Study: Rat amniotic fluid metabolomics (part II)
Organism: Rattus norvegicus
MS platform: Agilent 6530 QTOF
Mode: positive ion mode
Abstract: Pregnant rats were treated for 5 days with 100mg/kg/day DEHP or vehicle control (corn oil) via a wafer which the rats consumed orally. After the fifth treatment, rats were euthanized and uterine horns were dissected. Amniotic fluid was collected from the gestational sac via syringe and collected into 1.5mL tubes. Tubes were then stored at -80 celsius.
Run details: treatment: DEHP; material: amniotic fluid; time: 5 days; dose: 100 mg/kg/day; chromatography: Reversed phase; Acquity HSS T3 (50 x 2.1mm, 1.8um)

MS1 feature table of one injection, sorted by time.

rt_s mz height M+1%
1351 504.345 6.6e3 -
1351 159.093 3.6e3 -
1351 181.623 3.1e3 -
1351 570.354 2.6e3 -
1351 203.052 2.4e3 -
1351 440.312 2.0e3 -
1351 185.110 5.6e3 -
1351 144.979 4.8e3 -
1351 293.663 3.8e3 -
1352 376.319 5.6e3 -
1352 97.970 4.8e3 -
1352 371.244 3.4e3 33
1352 548.367 2.5e3 -
1352 538.519 2.4e3 51
1352 140.066 1.8e3 -
1352 297.270 3.2e3 -
1353 453.268 6.9e3 36
1353 413.269 4.0e3 -
1353 506.353 1.8e3 -
1353 214.983 1.8e3 -
1353 251.635 7.7e3 -
1353 348.287 3.8e3 -
1353 486.299 2.8e3 -
1353 441.298 2.2e3 -
1353 473.333 2.1e3 -
1354 260.642 5.9e3 -
1354 354.177 5.8e3 -
1354 610.577 5.2e3 49
1354 185.990 4.9e3 -
1354 147.954 4.5e3 -
1354 547.368 4.4e3 -
1354 449.367 3.5e3 -
1354 624.172 1.9e3 -
1354 395.235 1.9e3 -
1354 57.070 2.4e3 -
1354 71.087 2.2e3 -
1354 358.327 2.1e3 -
1354 147.105 2.1e3 -
1354 299.195 2.0e3 -
1354 427.386 1.9e3 -
1355 360.710 3.1e3 -
1355 437.303 2.5e3 -
1355 575.413 7.0e3 36
1355 636.592 4.3e3 56
1355 431.279 4.0e3 30
1355 532.385 3.5e3 -
1355 650.440 2.6e3 -
1355 169.993 2.4e3 -
1355 497.342 2.2e3 -
1355 429.308 2.1e3 -
1356 273.666 9.0e3 41
1356 357.240 7.2e3 -
1356 619.438 6.3e3 -
1356 530.356 5.3e3 -
1356 663.463 4.8e3 44
1356 207.133 4.5e3 -
1356 707.489 4.2e3 -
1356 320.238 4.1e3 -
1356 340.197 4.1e3 -
1356 751.514 2.1e3 -
1356 214.985 2.0e3 -
1356 281.179 1.0e4 -
1356 508.376 9.0e3 40
1356 318.671 6.6e3 -
1356 598.387 4.5e3 42
1356 161.609 3.8e3 -
1356 409.117 2.4e3 -
1356 479.333 2.0e3 50
1357 333.245 8.2e3 -
1357 186.118 5.0e3 27
1357 144.975 4.7e3 -
1357 205.632 4.5e3 -
1357 285.221 4.0e3 -
1357 327.336 2.9e3 -
1357 662.606 2.6e3 -
1357 95.086 2.2e3 -
1357 297.646 1.9e3 -
1357 695.573 6.3e3 56
1357 403.282 4.7e3 -
1357 188.918 3.6e3 -
1357 227.144 3.0e3 -
1357 573.322 2.5e3 -
1357 394.320 2.1e3 -
1357 191.023 1.8e3 -
1357 395.274 1.8e3 -
1358 193.126 5.9e3 -
1358 127.978 5.4e3 -
1358 359.259 2.7e3 -
1358 234.151 1.9e3 -
1358 427.283 4.0e3 -
1358 401.284 2.5e3 -
1359 422.296 7.7e3 42
1359 289.648 6.0e3 -
1359 291.645 5.4e3 -
1359 323.639 4.9e3 -
1359 520.279 2.4e3 -
1359 608.327 1.0e4 -
1359 311.165 9.0e3 -
1359 104.107 7.6e3 -
1359 638.608 7.2e3 49
1359 614.343 5.2e3 -
1359 454.806 4.9e3 -
1359 283.661 3.4e3 -
1359 552.334 3.0e3 -
1359 598.296 2.8e3 -
1359 553.332 2.8e3 -
1359 310.648 2.4e3 -
1359 605.320 2.3e3 -
1359 522.594 2.2e3 -
1360 896.573 6.4e3 -
1360 527.368 1.9e3 -
1360 628.875 7.9e3 -
1360 890.554 6.1e3 59
1360 110.033 3.2e3 -
1360 469.081 2.6e3 -
1360 514.350 2.5e3 -
1360 478.181 2.5e3 -
1360 136.058 2.4e3 -
1360 435.186 2.2e3 -
1361 311.235 8.6e3 -
1361 365.266 7.1e3 -
1361 424.170 6.9e3 -
1361 353.251 6.6e3 -
1361 337.258 6.1e3 -
1361 378.167 5.6e3 -
1361 425.164 3.9e3 -
1361 346.274 3.5e3 -
1361 664.624 2.9e3 -
1361 123.045 2.9e3 -
1361 147.109 2.9e3 -
1361 129.045 2.2e3 -
1361 109.098 2.1e3 -
1361 149.059 2.0e3 -
1361 467.120 1.8e3 -
1361 211.027 1.8e3 -
1361 433.781 9.4e3 53
1361 130.052 3.4e3 -
1361 711.398 2.7e3 -
1361 347.188 2.6e3 -
1361 443.125 2.5e3 -
1361 515.352 2.1e3 -
1361 514.859 1.8e3 -
1362 287.235 8.7e3 -
1362 359.167 8.4e3 -
1362 350.236 5.9e3 -
1362 395.264 3.6e3 -
1362 400.173 3.6e3 -
1362 354.169 3.4e3 -
1362 653.446 3.4e3 -
1362 561.408 3.1e3 -
1362 669.421 2.9e3 -
1362 221.147 2.7e3 -
1362 401.166 2.6e3 -
1362 235.167 2.2e3 -
1362 509.351 2.1e3 -
1362 454.174 1.8e3 -
1362 198.127 6.3e3 28
1362 281.245 4.7e3 -
1362 357.152 3.7e3 -
1362 181.120 2.9e3 -
1362 433.334 2.2e3 -
1362 443.311 2.2e3 -
1362 358.166 2.0e3 -
1363 180.614 9.0e3 -
1363 599.434 7.0e3 -
1363 183.619 4.5e3 -
1363 497.348 3.3e3 -
1363 303.227 3.1e3 -
1363 433.325 2.8e3 -
1363 456.316 2.2e3 -
1363 469.327 2.1e3 -
1364 295.201 2.3e3 -
1364 421.322 2.1e3 -
1364 401.272 2.1e3 -
1364 294.673 1.8e3 -
1364 666.636 3.5e3 47
1364 352.258 3.1e3 -
1364 338.334 2.0e3 -
1365 485.359 8.3e3 36
1365 359.264 3.3e3 44
1365 319.679 2.4e3 -
1365 308.193 3.0e3 -
1365 227.143 3.0e3 -
1365 203.052 2.9e3 -
1365 460.303 2.8e3 60
1365 214.640 2.2e3 -
1365 559.404 1.9e3 -
1365 809.567 1.8e3 -
1366 633.455 8.0e3 41
1366 677.482 6.2e3 53
1366 214.917 4.9e3 -
1366 721.510 4.8e3 42
1366 273.257 3.5e3 -
1366 765.536 2.8e3 -
1366 451.167 2.5e3 -
1366 281.184 2.1e3 -
1366 712.548 2.0e3 -
1366 182.979 6.1e3 -
1366 186.118 5.6e3 35
1366 144.978 5.3e3 -
